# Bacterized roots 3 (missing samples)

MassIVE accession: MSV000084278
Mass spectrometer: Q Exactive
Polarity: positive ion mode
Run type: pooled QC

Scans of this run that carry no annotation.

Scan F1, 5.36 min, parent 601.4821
MZ:
197.0102 198.9896 213.0051 214.9844 217.0008 229.0001 230.9796 231.0160 232.9949 247.0104 248.9899 252.0159 267.0882 281.1034 283.0829 297.0985 299.0779 435.2751 601.4821
RA:
18 13 30 43 3 100 8 4 25 37 10 5 10 12 9 7 5 4 90

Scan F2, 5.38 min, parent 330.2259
MZ:
153.0023 155.0180 171.0128 194.0289 221.1011 223.1165 239.1114 262.1271 307.2100
RA:
13 18 100 5 5 11 34 3 25

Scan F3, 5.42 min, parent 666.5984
MZ:
153.0023 155.0180 171.0128 194.0287 391.3031 407.2992 643.5839
RA:
11 23 100 7 20 4 18

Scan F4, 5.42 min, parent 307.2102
MZ:
81.0694 90.9762 149.0222 153.0028 155.0181 169.1550 171.0129 214.2413 221.1002 223.1160 239.1113 307.2133
RA:
9 10 23 12 17 7 100 6 6 23 31 30

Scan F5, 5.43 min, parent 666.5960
MZ:
153.0023 155.0179 171.0128 194.0284 391.3032 407.2970 643.5833
RA:
10 21 100 6 19 4 17

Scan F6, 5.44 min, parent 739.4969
MZ:
91.0569 147.1191 171.0127 197.0107 198.9895 213.0048 214.9844 229.0001 230.9797 232.9955 239.1115 240.9820 247.0104 248.9897 254.9610 254.9967 267.0883 281.1037 283.0830 297.0993 299.0768 307.2095 325.0746 339.0912 409.1672 433.2954 509.2936 579.3734
RA:
4 4 9 8 4 17 20 56 4 8 5 5 18 4 7 4 13 15 10 7 7 14 8 3 5 100 3 4

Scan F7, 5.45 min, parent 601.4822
MZ:
197.0102 198.9894 213.0050 214.9843 229.0000 230.9794 231.0160 232.9948 247.0103 248.9896 252.0160 267.0880 281.1034 283.0829 297.0984 299.0779 601.4819
RA:
17 13 30 43 100 9 4 24 34 9 5 10 10 7 5 4 76

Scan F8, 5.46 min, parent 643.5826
MZ:
153.0019 155.0181 171.0129 173.0098 194.0285 197.0103 198.0104 198.9893 213.0053 214.0056 214.9848 215.9855 229.0000 230.0002 230.9796 232.9949 233.9954 247.0102 248.0103 248.9902 267.0877 281.1038 282.1054 297.0990 391.3022 601.4793 602.4849 643.5844
RA:
6 14 65 3 5 7 4 5 16 6 20 9 53 23 4 14 5 15 9 5 6 4 4 3 11 3 100 13

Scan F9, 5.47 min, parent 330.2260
MZ:
153.0022 155.0179 171.0128 194.0289 221.1009 223.1166 239.1114 307.2099
RA:
12 16 100 6 5 10 34 25

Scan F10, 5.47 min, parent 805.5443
MZ:
91.0569 298.9335 300.9483 302.9641 312.9501 314.9638 316.9433 316.9796 330.9587 334.9541 339.9580 385.0418 387.0580 399.0578 401.0301 401.0795 415.0531 469.1370 471.1527 485.1640 553.2292 555.2437 569.2583 637.3237 639.3353 721.4090 723.4358 737.4504
RA:
15 6 54 31 7 53 100 26 53 18 6 25 16 15 17 6 9 14 14 9 8 11 8 6 7 7 12 12

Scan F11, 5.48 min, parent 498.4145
MZ:
153.0023 155.0179 171.0128 194.0285 223.1172 239.1114 391.3031 475.3966
RA:
13 22 100 6 4 15 9 19

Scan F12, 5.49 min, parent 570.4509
MZ:
89.0592 91.0568 209.0467 293.1401 461.3268 547.4356
RA:
3 4 100 18 11 19

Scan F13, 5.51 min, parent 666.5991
MZ:
153.0023 155.0180 171.0128 194.0286 391.3032 643.5834
RA:
11 22 100 6 19 18

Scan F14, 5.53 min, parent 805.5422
MZ:
91.0569 147.1189 298.9320 300.9482 302.9640 312.9485 314.9640 316.9432 316.9796 330.9586 334.9535 385.0419 387.0578 399.0578 401.0294 401.0843 415.0508 469.1348 471.1516 483.1498 485.1761 553.2293 555.2437 569.2585 653.3490 723.4311 737.4507 805.5453
RA:
11 6 9 52 24 5 51 100 23 45 21 28 14 16 12 7 8 14 12 5 7 8 11 5 6 14 12 6

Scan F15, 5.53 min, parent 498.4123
MZ:
153.0023 155.0180 171.0128 194.0286 221.1008 223.1165 239.1113 391.3029 475.3967
RA:
14 19 100 6 3 5 16 9 21

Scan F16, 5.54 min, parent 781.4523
MZ:
75.0258 77.0414 79.0206 83.0850 91.0568 93.0360 105.0724 114.0726 119.0880 129.1080 133.1035 147.1190 161.1341 170.1348 197.0112 213.0048 214.9845 217.1972 229.0000 232.9958 247.0102 434.2967 485.1314 555.2086 601.4821 602.4850 695.3370 765.4256
RA:
13 22 10 12 98 27 35 13 11 8 18 100 9 21 7 14 13 19 52 7 18 11 8 10 9 34 9 16

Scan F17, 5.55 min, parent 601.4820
MZ:
197.0102 198.9893 213.0050 214.9843 228.9999 230.9794 232.9947 247.0103 248.9896 252.0156 267.0880 281.1035 283.0827 297.0983 299.0774 601.4818
RA:
17 12 29 45 100 10 17 24 8 4 9 11 7 6 5 77

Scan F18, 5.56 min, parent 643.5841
MZ:
153.0027 155.0182 171.0129 197.0105 198.0098 198.9888 213.0052 214.0054 214.9845 215.9845 229.0002 230.0002 230.9799 232.9944 233.9950 247.0104 248.0107 248.9899 267.0884 268.0887 281.1038 282.1048 283.0838 297.0989 391.3044 601.4825 602.4849 643.5850
RA:
4 7 32 8 4 4 14 6 19 9 50 22 5 10 5 16 8 5 4 4 5 4 3 3 7 4 100 8

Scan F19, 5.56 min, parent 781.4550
MZ:
75.0258 77.0415 79.0207 83.0853 91.0568 93.0361 105.0723 114.0726 119.0878 133.1035 147.1190 161.1344 170.1352 197.0101 213.0053 214.9846 217.1969 229.0001 230.0017 231.2139 232.9948 247.0104 434.2962 555.2076 601.4839 602.4843 695.3461 765.4250
RA:
16 22 8 10 100 23 38 11 7 17 98 8 14 8 16 12 17 57 10 7 8 18 11 15 8 32 10 13

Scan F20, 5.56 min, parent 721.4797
MZ:
75.0258 77.0415 79.0206 81.0699 83.0851 87.0622 91.0568 93.0360 95.0157 95.0854 105.0724 114.0726 115.0934 119.0880 129.1084 133.1034 147.1190 156.1199 161.1347 165.1296 170.1349 217.1969 231.2126 240.2141 254.9616 580.5310 705.4534
RA:
11 16 9 5 9 3 73 18 4 4 29 9 4 6 8 18 100 3 7 8 17 27 14 5 5 20 6

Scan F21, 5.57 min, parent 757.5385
MZ:
171.0130 213.0056 214.9842 228.9998 230.0006 247.0106 254.9614 254.9978 256.9770 257.0132 267.0881 268.9768 270.9925 272.9722 274.9883 281.1039 289.0039 307.2097 339.0539 339.0916 341.1062 423.1855 425.2013 433.2953 434.2976 509.2930 741.5123 757.5306
RA:
11 15 17 56 20 15 41 71 15 11 14 65 35 12 13 13 14 14 12 44 12 30 26 64 100 41 13 19

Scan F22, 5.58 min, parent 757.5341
MZ:
147.1190 171.0130 197.0102 213.0050 214.9839 229.0001 230.0000 247.0107 254.9608 254.9973 267.0880 268.9770 270.9915 274.9880 281.1043 282.1054 283.0836 289.0019 307.2107 308.2125 339.0913 341.1077 423.1826 425.1993 433.2961 434.2978 509.2937 757.5271
RA:
9 8 9 14 21 54 22 16 21 35 10 34 20 9 10 8 8 12 14 8 20 8 15 9 70 100 23 21

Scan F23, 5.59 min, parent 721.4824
MZ:
75.0258 77.0414 79.0207 83.0851 91.0568 93.0361 95.0154 100.0572 105.0724 114.0727 115.0931 119.0878 128.0885 129.1084 133.1035 147.1190 156.1197 161.1342 165.1297 170.1349 217.1969 231.2126 240.2132 240.9455 254.9615 580.5311 635.3776 705.4555
RA:
11 16 8 9 79 20 4 4 32 9 4 7 4 8 23 100 3 9 9 21 26 11 6 5 4 12 4 4

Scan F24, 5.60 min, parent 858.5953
MZ:
91.0567 147.1187 254.9613 300.9484 302.9634 314.9637 316.9430 316.9796 330.9586 334.9539 385.0417 387.0580 399.0567 401.0290 401.0746 469.1353 471.1517 485.1646 553.2264 555.2444 569.2605 601.4866 639.3366 653.3492 723.4282 737.4463 805.5460 807.5226
RA:
25 11 9 59 22 54 100 23 63 22 36 23 27 21 12 19 16 10 13 9 20 11 9 9 14 40 53 74

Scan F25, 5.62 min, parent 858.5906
MZ:
91.0568 147.1189 229.0001 298.9331 300.9485 302.9642 312.9475 314.9642 316.9434 316.9798 330.9584 334.9537 385.0418 387.0580 399.0578 401.0296 401.0759 415.0520 469.1341 471.1514 485.1761 553.2306 555.2421 569.2599 723.4288 737.4468 805.5470 807.5240
RA:
18 12 11 10 57 23 8 55 100 27 52 19 39 22 20 20 10 8 22 15 14 10 14 16 16 38 48 63

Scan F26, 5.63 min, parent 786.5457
MZ:
75.0259 77.0415 83.0852 91.0568 93.0361 105.0724 114.0726 147.1190 170.1350 228.9998 230.0003 240.9450 247.0109 254.9612 254.9985 256.9763 258.9561 268.9768 270.9921 272.9714 274.9859 314.9637 315.3063 339.0545 509.2995 661.4452 733.4874 751.5033
RA:
21 9 8 66 46 21 9 46 8 24 8 11 10 40 14 12 11 28 11 10 10 10 16 9 9 11 100 11

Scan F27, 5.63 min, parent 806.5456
MZ:
91.0567 254.9984 300.9485 301.9484 302.9636 303.9634 314.9638 315.9641 316.9433 316.9796 317.9434 317.9799 330.9586 331.9592 334.9537 335.9537 339.0905 385.0417 386.0436 387.0579 388.0596 399.0572 401.0287 470.1378 509.2919 556.2432 724.4340 738.4488
RA:
25 17 53 40 22 25 50 37 100 21 71 18 49 31 22 15 17 27 21 15 14 15 15 13 13 13 26 18

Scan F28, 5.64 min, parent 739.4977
MZ:
147.1189 171.0129 197.0103 198.9896 213.0051 214.9844 229.0001 230.9797 232.9950 239.1114 240.9819 247.0105 248.9899 254.9611 254.9975 267.0882 268.9770 281.1038 283.0830 297.0985 299.0780 307.2100 325.0752 339.0912 409.1694 433.2956 509.2909 579.3704
RA:
5 9 11 5 17 22 59 4 9 7 5 18 4 8 5 14 4 15 10 9 6 14 7 3 4 100 3 5

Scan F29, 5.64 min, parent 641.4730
MZ:
153.0025 155.0180 157.0150 169.0339 171.0128 172.0124 173.0105 193.0698 194.0285 207.0859 389.2879 407.2998 409.2971 641.4747
RA:
7 11 2 3 54 2 4 2 3 3 14 5 2 100

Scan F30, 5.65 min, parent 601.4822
MZ:
197.0102 198.9894 213.0050 214.9843 217.0007 229.0000 230.9794 231.0157 232.9948 247.0104 248.9896 252.0158 267.0880 281.1035 283.0828 297.0985 299.0778 601.4818
RA:
16 11 30 41 3 100 9 4 25 33 10 6 10 11 7 6 4 79

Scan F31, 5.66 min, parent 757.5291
MZ:
197.0104 213.0051 214.9845 229.0001 230.0000 232.9958 247.0102 254.9614 254.9976 256.9769 267.0876 268.9764 270.9926 274.9875 281.1034 283.0831 289.0024 297.0974 307.2096 308.2106 339.0901 423.1840 425.1997 433.2949 434.2972 509.2924 580.3741 757.5234
RA:
9 12 19 54 19 10 16 26 52 9 9 50 26 8 13 11 9 9 14 8 33 18 13 68 100 26 9 18

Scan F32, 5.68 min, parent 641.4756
MZ:
81.0691 83.0851 97.1008 153.0025 155.0181 157.0145 169.0341 171.0128 172.0129 173.0094 179.0543 194.0281 207.0857 389.2873 391.3021 407.2975 408.2995 641.4736
RA:
2 1 1 6 10 1 3 47 4 6 1 2 4 13 3 6 2 100

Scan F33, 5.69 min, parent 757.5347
MZ:
213.0053 214.9845 229.0002 229.9999 247.0103 254.9621 254.9984 256.9771 257.0124 268.9768 270.9925 272.9720 273.0065 274.9868 281.1036 283.0824 289.0029 307.2109 308.2133 339.0909 341.1077 423.1843 425.2004 433.2955 434.2974 509.2932 741.5075 757.5329
RA:
11 19 59 19 15 43 82 12 9 78 39 14 9 13 14 10 19 14 13 44 14 32 24 69 100 42 9 17

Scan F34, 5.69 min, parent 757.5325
MZ:
197.0108 213.0048 214.9843 229.0000 230.0000 247.0107 254.9613 254.9976 256.9772 257.0135 267.0876 268.9766 270.9922 272.9722 274.9865 281.1026 289.0023 307.2109 308.2114 339.0906 341.1068 423.1842 425.2014 433.2958 434.2975 509.2927 580.3735 757.5251
RA:
9 15 19 57 18 17 42 76 11 11 12 72 39 9 10 13 15 16 9 48 12 38 24 72 100 41 10 19

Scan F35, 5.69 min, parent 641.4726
MZ:
97.1007 137.0080 153.0027 155.0181 169.0338 171.0128 172.0135 173.0097 187.1198 188.8434 193.0691 194.0288 207.0851 221.1013 281.1041 389.2878 407.2974 409.2968 641.4742
RA:
2 2 5 11 3 43 2 5 1 1 2 4 4 2 1 16 6 3 100

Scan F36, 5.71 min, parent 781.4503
MZ:
75.0258 77.0414 79.0208 83.0853 91.0568 93.0361 105.0723 114.0728 119.0882 133.1033 147.1190 170.1349 197.0103 213.0053 214.9843 217.1970 229.0000 229.9998 231.2127 232.9951 247.0101 281.1025 433.2969 434.2969 555.2079 601.4824 602.4849 765.4216
RA:
13 23 10 11 100 25 38 10 9 16 90 15 10 17 19 11 71 10 9 9 21 10 9 13 12 12 48 12

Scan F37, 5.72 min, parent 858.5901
MZ:
91.0568 147.1190 229.0002 298.9326 300.9487 302.9637 314.9637 316.9433 316.9797 330.9587 334.9542 385.0414 387.0580 399.0577 401.0303 401.0757 469.1364 471.1509 483.1500 485.1763 553.2285 555.2463 569.2598 601.4819 723.4315 737.4462 805.5461 807.5231
RA:
22 18 10 9 57 24 58 100 31 56 19 39 23 21 21 10 21 13 10 12 11 15 20 12 19 43 57 77

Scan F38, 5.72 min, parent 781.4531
MZ:
75.0259 77.0415 79.0206 83.0852 91.0568 93.0361 105.0724 114.0726 119.0878 133.1033 147.1190 161.1352 170.1348 197.0103 213.0056 214.9847 217.1966 229.0000 230.0006 232.9947 247.0106 433.2947 434.2981 555.2058 601.4828 602.4846 695.3423 765.4187
RA:
13 22 11 11 100 24 38 16 8 17 93 8 18 11 19 16 17 68 10 10 23 10 12 15 13 49 12 13

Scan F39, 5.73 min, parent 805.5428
MZ:
91.0568 298.9331 300.9483 302.9636 312.9478 314.9637 316.9442 316.9802 330.9586 334.9536 385.0421 387.0574 399.0570 401.0290 401.0840 415.0511 469.1356 471.1506 485.1763 553.2301 555.2434 569.2599 637.3244 639.3335 653.3531 723.4315 737.4473 805.5477
RA:
15 9 59 28 6 51 100 23 49 25 27 17 19 15 10 8 17 10 11 7 11 9 6 6 6 14 16 5

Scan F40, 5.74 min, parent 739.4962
MZ:
147.1189 171.0127 197.0103 198.9897 213.0052 214.9845 229.0000 230.9801 232.9950 239.1115 240.9820 247.0105 248.9898 252.0155 254.9615 254.9974 267.0883 268.9760 281.1036 283.0827 297.0984 299.0771 307.2100 325.0753 409.1695 433.2955 509.2924 579.3688
RA:
5 9 10 5 18 24 61 5 10 5 5 19 5 4 8 5 13 4 16 11 8 7 14 8 5 100 4 6

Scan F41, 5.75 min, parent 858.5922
MZ:
91.0569 147.1189 228.9995 298.9334 300.9482 302.9636 314.9639 316.9432 316.9796 330.9586 334.9535 385.0418 387.0570 399.0576 401.0298 401.0756 469.1349 471.1514 485.1791 553.2274 555.2438 569.2619 601.4844 653.3566 723.4291 737.4455 805.5453 807.5242
RA:
22 13 9 9 53 24 54 100 27 49 17 38 20 27 20 10 17 12 9 9 14 22 10 9 18 41 43 70

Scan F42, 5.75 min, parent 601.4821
MZ:
197.0102 198.9895 213.0051 214.9843 229.0000 230.9794 231.0156 232.9948 247.0104 248.9896 252.0157 267.0880 281.1035 283.0828 297.0985 299.0776 601.4819
RA:
18 12 30 43 100 9 4 22 33 10 6 9 11 7 6 5 75

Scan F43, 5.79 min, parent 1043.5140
MZ:
91.0569 91.8637 93.0359 147.1191 159.8006 221.8979 314.9709 497.6070 577.7926 578.4665 1043.5145
RA:
8 4 4 10 5 4 4 5 4 4 100

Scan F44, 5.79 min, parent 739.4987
MZ:
147.1190 171.0130 197.0101 198.9893 213.0049 214.9843 229.0000 230.9795 232.9947 239.1121 240.9811 247.0105 248.9895 254.9612 254.9979 267.0880 268.9774 281.1038 283.0828 297.0984 299.0782 307.2100 325.0756 339.0917 409.1666 433.2955 493.2620 579.3713
RA:
5 9 9 5 19 21 60 4 11 6 5 19 4 8 5 14 4 14 10 9 7 15 8 3 5 100 4 6

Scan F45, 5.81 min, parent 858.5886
MZ:
91.0567 147.1189 228.9991 298.9327 300.9482 302.9637 314.9637 316.9430 316.9796 330.9584 334.9539 385.0416 387.0573 399.0571 401.0298 401.0752 415.0506 469.1359 471.1506 485.1762 553.2282 555.2454 569.2618 601.4826 723.4325 737.4462 805.5454 807.5237
RA:
23 15 9 9 64 25 55 100 25 62 19 36 23 19 23 10 9 21 13 12 9 16 21 12 13 39 50 69

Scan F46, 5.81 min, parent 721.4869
MZ:
75.0258 77.0414 79.0206 83.0851 87.0621 91.0568 93.0360 95.0153 100.0571 105.0723 114.0724 115.0931 116.0520 119.0878 128.0882 129.1084 133.1033 147.1190 156.1197 161.1348 165.1294 170.1347 217.1968 231.2124 240.2133 254.9617 635.3740 705.4540
RA:
10 16 6 8 3 65 14 3 3 27 7 3 3 6 4 6 17 100 3 8 7 21 30 10 5 5 3 4

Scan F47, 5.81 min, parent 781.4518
MZ:
75.0258 77.0415 79.0207 83.0850 91.0568 93.0360 95.0153 105.0724 114.0726 119.0876 133.1035 147.1191 170.1348 197.0100 213.0049 214.9845 217.1969 228.9999 230.0002 232.9943 247.0106 433.2950 434.2969 555.2092 601.4811 602.4840 695.3435 765.4225
RA:
15 25 9 13 100 24 7 35 12 10 18 97 20 9 19 14 18 71 9 10 21 9 13 12 11 48 11 18

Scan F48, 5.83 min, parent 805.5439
MZ:
91.0568 298.9311 300.9482 302.9636 312.9465 314.9635 316.9431 316.9794 330.9585 334.9533 385.0416 387.0576 399.0572 401.0283 401.0833 415.0520 469.1348 471.1506 483.1522 485.1723 553.2299 555.2438 569.2604 637.3275 639.3361 721.4122 723.4302 737.4459
RA:
14 8 60 26 6 51 100 23 52 21 29 15 20 15 11 6 16 14 7 12 7 10 8 8 6 6 16 14

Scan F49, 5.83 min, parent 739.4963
MZ:
91.0570 147.1189 171.0128 197.0103 198.9895 213.0050 214.9843 229.0001 230.9799 232.9948 239.1110 240.9830 247.0106 248.9896 254.9608 254.9980 256.9775 267.0884 281.1038 283.0836 297.0992 299.0792 307.2096 325.0752 409.1684 433.2956 493.2618 579.3707
RA:
3 5 9 10 5 16 19 59 5 10 6 4 19 5 9 4 4 13 13 9 8 5 15 7 6 100 5 5

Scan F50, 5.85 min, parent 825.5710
MZ:
81.0693 91.0565 93.0362 228.9998 254.9607 254.9976 256.9745 257.0131 268.9772 270.9922 273.0072 289.0013 302.9454 315.9628 317.9417 318.9405 330.9553 339.0904 341.1057 355.0832 423.1817 425.1980 509.2896 739.4634 784.3943 807.5631 809.5455 825.5728
RA:
1 2 1 1 3 15 1 2 11 6 1 2 1 1 1 2 1 6 2 1 1 1 2 6 2 1 12 100

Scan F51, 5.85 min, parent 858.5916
MZ:
91.0567 147.1189 228.9998 254.9608 298.9314 300.9483 302.9637 314.9641 316.9430 316.9796 330.9585 334.9544 385.0414 387.0572 399.0563 401.0285 401.0740 415.0513 469.1353 471.1524 553.2305 555.2426 569.2601 601.4853 723.4285 737.4460 805.5476 807.5236
RA:
21 16 8 10 10 56 22 53 100 25 55 23 27 19 22 17 10 8 17 13 9 10 17 10 11 33 39 66
